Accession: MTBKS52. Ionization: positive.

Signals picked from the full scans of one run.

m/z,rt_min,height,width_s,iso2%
496.297,12.18,3.5e3,5,-
498.313,12.18,3.0e2,4,-
518.289,12.18,1.8e2,5,-
518.284,12.19,2.0e2,4,-
523.318,12.25,5.0e2,5,-
522.316,12.25,1.6e3,4,7
335.243,12.38,1.6e2,7,-
480.276,12.49,1.7e2,4,-
522.317,12.53,9.0e2,4,6
588.321,12.75,1.2e2,3,-
338.262,12.90,1.6e2,5,-
337.254,12.91,6.3e2,5,-
509.253,12.91,1.9e2,7,-
491.243,12.91,1.0e2,8,-
531.233,12.92,1.6e2,7,-
545.343,12.99,1.4e2,5,-
895.422,13.01,3.7e2,3,-
711.407,13.01,2.6e2,5,-
873.443,13.01,2.3e2,5,-
890.473,13.01,1.5e2,2,-
659.318,13.01,1.2e2,3,-
466.187,13.01,9.8e1,4,-
531.363,13.02,3.4e2,5,11
549.377,13.02,1.8e2,3,-
465.188,13.02,1.4e2,4,-
545.349,13.11,1.5e2,3,-
890.455,13.11,9.6e1,5,-
895.423,13.12,2.5e2,3,-
711.409,13.12,1.6e2,4,-
465.190,13.12,1.3e2,3,-
873.444,13.12,1.2e2,3,16
531.367,13.12,3.0e2,4,-
353.252,13.16,1.3e2,4,-
338.262,13.18,1.5e2,10,-
491.134,13.18,1.3e2,11,-
263.226,13.19,1.1e2,6,-
435.223,13.20,1.6e2,10,-
457.203,13.20,1.6e2,9,-
869.418,13.20,1.3e2,7,19
337.255,13.21,6.1e2,10,-
417.215,13.21,2.7e2,10,-
1023.360,13.44,1.2e2,3,-
540.149,13.44,1.1e2,9,-
484.240,13.45,1.1e2,8,-
505.218,13.45,7.1e2,12,7
917.433,13.45,1.3e2,10,-
965.448,13.46,1.3e3,7,16
312.246,13.46,5.8e2,11,-
987.430,13.46,3.9e2,7,18
539.152,13.46,2.9e2,15,-
302.964,13.46,1.6e2,11,-
311.235,13.47,1.8e3,12,-
465.228,13.47,1.0e3,11,-
447.220,13.47,8.1e2,11,5
483.238,13.47,4.2e2,11,-
1021.367,13.47,2.5e2,8,-
947.438,13.47,1.9e2,7,-
511.190,13.47,1.8e2,5,-
270.084,13.47,1.5e2,14,-
1503.581,13.47,1.4e2,6,71
541.150,13.47,1.1e2,13,-
711.145,13.48,1.5e2,7,43
337.259,13.49,1.1e2,13,-
290.597,13.49,1.1e2,14,-
540.155,13.51,9.4e1,10,-
893.409,13.51,2.2e2,7,-
277.207,13.71,1.0e2,3,-
417.216,13.72,1.0e2,16,-
524.336,13.79,2.9e2,4,-
337.256,14.07,1.3e2,5,-
355.265,14.07,9.9e1,3,-
374.282,14.14,9.7e1,3,-
279.213,14.15,1.1e3,3,-
335.133,14.15,4.6e2,5,44
280.224,14.15,2.9e2,4,-
756.467,14.21,1.6e2,4,-
693.400,14.21,1.2e2,7,-
733.389,14.22,1.9e3,3,13
531.364,14.22,1.2e3,7,8
711.410,14.22,7.5e2,4,16
549.376,14.22,5.9e2,4,9
497.277,14.22,2.9e2,4,-
728.435,14.22,2.8e2,7,17
739.369,14.22,2.2e2,3,-
335.242,14.22,2.0e2,4,-
756.460,14.22,1.9e2,4,-
742.443,14.22,1.6e2,3,-
385.169,14.22,1.3e2,8,-
813.327,14.22,1.2e2,7,-
740.864,14.22,1.1e2,3,-
384.675,14.22,1.1e2,8,-
271.076,14.22,9.8e1,4,-
384.172,14.27,2.4e2,7,-
735.399,14.27,1.6e2,3,-
693.392,14.27,9.4e1,3,-
615.359,14.29,1.4e2,5,-
581.356,14.29,9.9e1,4,-
600.368,14.30,1.9e3,3,15
633.363,14.30,3.3e2,5,-
616.366,14.30,2.0e2,4,-
672.372,14.30,1.1e2,4,-
599.362,14.31,3.8e2,4,-
617.373,14.31,3.4e2,4,12
633.370,14.31,3.2e2,5,12
583.366,14.31,1.7e2,3,-
311.246,14.38,1.2e2,4,-
465.229,14.50,9.1e2,15,-
506.220,14.50,1.2e2,7,-
447.220,14.51,9.2e2,15,-
270.085,14.51,1.7e2,15,-
541.153,14.51,1.2e2,18,-
483.244,14.51,9.4e1,9,-
311.245,14.52,3.2e2,11,-
965.455,14.52,1.6e2,8,-
483.236,14.52,1.1e2,4,-
987.434,14.52,9.9e1,9,-
505.218,14.53,4.4e2,16,-
466.234,14.53,2.5e2,12,-
539.153,14.54,2.6e2,15,-
311.242,14.55,3.0e2,14,-
256.254,14.62,3.5e2,4,-
637.255,14.66,7.5e2,4,9
659.237,14.66,2.1e2,3,-
529.348,14.67,1.7e2,3,-
731.373,14.68,3.5e2,6,16
726.419,14.69,1.0e2,5,-
314.266,14.74,1.1e2,6,-
873.440,14.82,1.1e2,3,-
467.246,14.82,1.4e2,21,-
314.265,14.83,1.5e2,4,-
314.262,14.84,1.6e2,16,-
485.259,14.86,1.2e2,8,-
282.266,14.87,4.4e2,4,-
541.164,14.87,2.1e2,15,-
541.170,14.87,2.0e2,4,-
313.257,14.88,6.5e2,23,-
449.238,14.88,1.2e2,18,-
302.964,14.89,1.2e2,15,-
485.255,14.90,1.3e2,14,-
541.169,14.95,2.0e2,13,49
376.298,14.97,1.1e2,7,-
507.233,14.99,5.0e2,25,8
337.150,14.99,3.0e2,4,-
339.146,14.99,1.4e2,4,-
735.408,15.01,2.1e2,4,-
112.018,15.09,4.3e2,54,-
184.983,15.13,1.4e2,56,-
100.512,15.17,2.2e2,44,-
143.962,15.18,1.3e2,23,-
111.019,15.20,7.9e2,58,-
139.989,15.20,2.0e2,52,-
111.524,15.20,1.5e2,48,-
591.215,15.22,2.4e2,3,-
313.260,15.23,1.3e2,6,-
589.200,15.26,1.5e2,6,-
112.520,15.26,9.5e1,45,-
593.227,15.31,1.9e3,4,11
559.096,15.32,9.9e1,4,-
143.962,15.38,1.1e2,6,-
334.295,15.41,9.7e1,3,-
617.376,15.59,9.7e1,5,-
937.502,15.72,1.0e2,13,-
395.198,15.79,3.0e2,4,47
711.402,15.86,1.4e2,4,-
380.184,15.89,1.5e2,4,-
380.193,15.90,1.3e2,4,-
606.555,15.90,1.0e2,5,-
813.438,15.91,1.0e2,5,-
578.524,15.91,9.6e1,15,-
566.518,15.93,1.0e2,21,-
284.279,15.96,7.0e2,5,-
285.286,15.96,1.8e2,3,-
600.371,15.99,1.6e2,4,-
599.368,15.99,1.3e2,4,-
665.337,16.00,1.1e2,3,-
617.376,16.00,1.0e2,5,-
367.263,16.02,5.1e2,3,-
293.270,16.03,1.8e2,5,-
389.244,16.03,9.5e1,3,-
311.294,16.03,1.1e3,3,-
620.565,16.04,1.0e2,41,-
566.524,16.04,9.5e1,13,-
606.548,16.05,1.1e2,32,-
222.139,16.05,9.7e1,3,-
608.568,16.12,9.7e1,5,-
336.304,16.18,1.1e3,3,-
337.312,16.18,3.5e2,3,-
319.284,16.18,2.6e2,4,-
580.535,16.20,1.0e2,51,-
633.102,16.25,1.2e2,3,-
566.522,16.30,9.4e1,5,-
336.312,16.31,9.5e1,3,-
624.154,16.41,1.0e2,11,-
610.138,16.42,4.7e2,10,45
101.075,16.43,1.5e2,65,-
324.313,16.52,1.6e2,3,-
606.545,16.57,9.8e1,19,-
413.237,16.65,1.3e3,5,-
391.260,16.65,5.6e2,3,-
804.476,16.65,1.8e2,2,-
